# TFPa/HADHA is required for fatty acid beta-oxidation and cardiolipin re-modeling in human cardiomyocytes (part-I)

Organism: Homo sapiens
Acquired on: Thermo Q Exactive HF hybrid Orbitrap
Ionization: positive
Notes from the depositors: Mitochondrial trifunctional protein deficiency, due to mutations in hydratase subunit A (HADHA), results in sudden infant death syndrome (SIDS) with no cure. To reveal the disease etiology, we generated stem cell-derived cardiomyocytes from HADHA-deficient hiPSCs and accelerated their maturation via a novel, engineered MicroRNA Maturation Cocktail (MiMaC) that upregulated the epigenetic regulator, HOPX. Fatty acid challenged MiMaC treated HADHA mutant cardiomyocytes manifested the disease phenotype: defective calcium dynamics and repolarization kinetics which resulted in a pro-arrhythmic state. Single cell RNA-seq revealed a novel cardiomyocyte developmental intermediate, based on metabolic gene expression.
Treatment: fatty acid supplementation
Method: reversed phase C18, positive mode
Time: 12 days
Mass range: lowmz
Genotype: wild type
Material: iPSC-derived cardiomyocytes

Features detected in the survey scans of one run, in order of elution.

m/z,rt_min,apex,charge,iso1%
786.2017,5.52,3.3e5,-,-
198.6530,5.52,1.9e5,-,-
518.4565,5.53,2.0e6,1,39
198.6479,5.53,3.1e5,-,-
824.5538,5.53,2.8e5,-,-
815.3198,5.53,2.0e5,-,-
196.9032,5.54,1.8e6,-,-
815.6248,5.54,8.9e5,-,-
574.5192,5.54,8.1e5,-,-
834.5973,5.54,5.6e5,1,36
760.3394,5.54,5.5e5,-,-
165.0910,5.54,5.2e5,-,-
901.6178,5.54,2.1e5,-,-
562.5096,5.54,1.9e5,-,-
198.8990,5.54,1.9e5,-,-
761.2880,5.54,1.8e5,-,-
809.0834,5.54,8.8e5,-,-
814.2460,5.54,5.5e5,-,-
780.5817,5.54,5.3e5,-,-
792.6897,5.54,4.5e5,-,-
729.6066,5.54,4.0e5,-,-
203.1556,5.54,1.9e5,-,-
797.5867,5.55,7.6e5,2,111
721.5467,5.56,8.4e5,-,-
577.5190,5.56,5.0e5,-,-
740.5197,5.56,8.6e5,1,43
219.0474,5.56,5.8e5,-,-
195.1226,5.56,2.9e5,-,-
214.0741,5.57,4.6e5,-,-
179.6359,5.58,3.4e5,-,-
203.1508,5.58,3.2e5,-,-
998.2878,5.58,3.0e5,-,-
1000.2864,5.58,2.8e5,-,-
740.5549,5.59,1.6e6,1,37
745.6236,5.59,9.3e5,1,50
824.6180,5.59,3.4e5,-,-
179.6316,5.59,3.2e5,-,-
610.1838,5.59,8.9e5,1,44
393.2900,5.59,3.0e5,-,-
167.0338,5.59,3.0e5,-,-
631.5663,5.59,2.9e5,-,-
564.5349,5.60,1.4e6,1,52
179.6401,5.60,1.2e6,-,-
862.6318,5.60,8.2e5,1,63
179.6452,5.60,7.8e5,-,-
179.8910,5.60,5.5e5,-,-
546.5245,5.60,4.2e5,-,-
179.8959,5.60,3.4e5,-,-
829.6790,5.61,1.8e6,1,49
192.1405,5.61,1.8e6,-,-
627.5348,5.61,1.2e6,1,50
130.1620,5.61,2.1e5,-,-
192.6416,5.61,1.8e5,-,-
192.3857,5.61,1.4e6,-,-
192.3913,5.61,9.5e5,-,-
764.5600,5.61,8.1e5,1,48
810.6513,5.61,2.6e5,-,-
869.6720,5.61,1.6e5,-,-
214.1012,5.62,9.4e5,-,-
855.6577,5.62,6.2e5,1,51
803.6637,5.62,5.6e5,1,63
769.4737,5.63,7.6e5,-,-
199.1570,5.63,1.9e5,-,-
790.5316,5.64,1.7e6,1,52
279.1515,5.64,4.2e5,-,-
199.1518,5.64,3.7e5,-,-
186.1355,5.64,3.3e5,-,-
787.6476,5.64,1.7e5,-,-
658.5398,5.65,5.0e5,-,-
283.2745,5.65,2.7e5,-,-
818.6018,5.66,6.3e5,1,39
659.5432,5.66,4.0e5,-,-
603.5348,5.66,3.3e5,-,-
186.1493,5.67,9.6e5,-,-
191.0702,5.67,6.9e5,-,-
186.1400,5.67,3.4e5,-,-
782.6049,5.67,3.0e5,-,-
447.3468,5.67,2.8e5,-,-
186.1440,5.67,1.7e6,-,-
301.1407,5.67,9.2e5,1,14
186.3948,5.67,7.6e5,-,-
186.4000,5.67,4.4e5,-,-
180.1441,5.68,1.4e6,-,-
766.5350,5.68,8.6e5,1,55
180.3950,5.68,6.0e5,-,-
834.5976,5.69,1.5e6,1,71
180.1493,5.69,8.6e5,-,-
180.3999,5.69,3.9e5,-,-
187.0574,5.69,2.7e5,-,-
836.6156,5.69,1.8e6,1,51
203.4070,5.69,2.6e5,-,-
532.4393,5.70,2.1e6,-,-
203.1503,5.70,1.0e6,-,-
198.6478,5.70,7.8e5,-,-
203.1565,5.70,6.4e5,-,-
203.4013,5.70,4.9e5,-,-
198.6535,5.70,4.8e5,-,-
198.8989,5.70,3.4e5,-,-
610.6244,5.70,3.2e5,-,-
352.2482,5.70,3.1e5,-,-
